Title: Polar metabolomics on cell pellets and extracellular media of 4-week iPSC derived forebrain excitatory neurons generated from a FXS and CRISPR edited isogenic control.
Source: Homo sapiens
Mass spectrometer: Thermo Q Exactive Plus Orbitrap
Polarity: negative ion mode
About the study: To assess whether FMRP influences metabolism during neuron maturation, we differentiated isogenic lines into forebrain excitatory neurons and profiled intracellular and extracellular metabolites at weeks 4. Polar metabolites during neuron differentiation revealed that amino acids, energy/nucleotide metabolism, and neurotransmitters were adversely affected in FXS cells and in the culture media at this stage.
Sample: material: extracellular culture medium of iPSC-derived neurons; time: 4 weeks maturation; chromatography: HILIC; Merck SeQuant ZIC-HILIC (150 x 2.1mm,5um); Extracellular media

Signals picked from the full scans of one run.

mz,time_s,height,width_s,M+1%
216.052,21,2.7e5,17,-
278.116,21,2.7e5,11,-
131.060,21,2.5e5,17,-
176.065,21,2.5e5,40,-
176.093,21,2.5e5,20,-
206.068,21,2.5e5,24,-
123.038,21,2.5e5,39,-
163.069,21,2.5e5,52,-
234.100,21,2.5e5,12,-
190.081,21,2.3e5,20,-
215.057,21,2.3e5,39,-
253.121,21,2.3e5,19,-
106.004,21,2.2e5,12,-
259.095,21,2.1e5,6,-
181.072,21,2.1e5,10,-
268.096,21,2.1e5,23,-
208.062,21,2.0e5,16,-
242.068,21,2.0e5,13,-
112.003,21,2.0e5,13,-
171.030,21,2.0e5,20,-
192.041,21,1.9e5,29,-
167.045,21,1.9e5,37,-
280.132,21,1.9e5,5,-
254.105,21,1.9e5,23,-
296.127,21,1.8e5,23,-
244.120,21,1.8e5,22,-
207.052,21,1.8e5,17,-
281.116,21,1.7e5,23,-
106.075,21,1.7e5,7,-
163.050,21,1.7e5,53,-
265.121,21,1.6e5,18,-
195.052,21,1.6e5,7,-
265.085,21,1.4e5,13,-
135.970,21,1.4e5,10,-
161.054,21,1.4e5,6,-
147.038,21,1.4e5,12,-
236.094,21,1.3e5,16,-
297.111,21,1.3e5,7,-
286.106,21,1.3e5,6,-
287.126,21,1.3e5,4,-
236.078,21,1.2e5,4,-
226.093,21,1.2e5,4,-
268.132,21,1.1e5,4,-
244.084,21,3.0e5,13,-
197.083,22,4.4e5,39,-
253.085,22,3.3e5,22,-
267.100,22,3.2e5,17,-
222.078,22,2.7e5,16,-
148.014,22,2.3e5,17,-
201.041,22,2.1e5,20,-
245.079,22,1.6e5,17,-
146.024,22,1.5e5,24,-
151.025,22,1.4e5,6,-
276.101,22,1.3e5,20,-
242.116,22,1.3e5,4,-
169.061,22,1.2e5,7,-
266.080,22,1.1e5,4,-
135.044,24,1.9e5,10,-
162.959,24,1.4e5,10,-
256.121,25,1.5e5,13,-
126.055,25,1.4e5,16,-
283.132,25,1.3e5,17,-
250.085,25,1.4e5,19,-
155.035,27,7.8e5,39,-
237.089,27,6.3e5,17,-
185.046,27,5.4e5,39,-
115.050,27,5.1e5,84,-
218.068,27,4.1e5,39,-
223.074,27,3.8e5,17,-
96.044,27,3.4e5,53,-
217.073,27,3.4e5,39,-
195.067,27,2.6e5,14,-
149.071,27,2.5e5,40,-
129.045,27,2.5e5,19,-
227.068,27,2.5e5,17,-
188.046,27,2.3e5,37,-
160.087,27,2.1e5,27,-
199.081,27,1.9e5,36,-
241.121,27,1.9e5,11,-
280.096,27,1.9e5,11,-
178.098,27,1.8e5,20,-
285.111,27,1.8e5,13,-
256.084,27,1.7e5,17,-
254.116,27,1.7e5,18,-
227.094,27,1.7e5,19,-
257.079,27,1.6e5,17,-
271.132,27,1.5e5,11,-
246.063,27,1.3e5,4,-
209.068,27,1.3e5,6,-
234.063,27,1.2e5,5,-
235.083,27,1.1e5,7,-
305.127,27,1.1e5,11,-
252.089,27,1.3e5,13,-
290.116,27,1.2e5,22,17
185.083,28,1.1e6,52,-
216.089,28,1.1e6,52,-
165.077,28,1.1e6,40,-
135.067,28,1.0e6,39,-
89.013,28,1.0e6,39,-
139.050,28,9.6e5,40,-
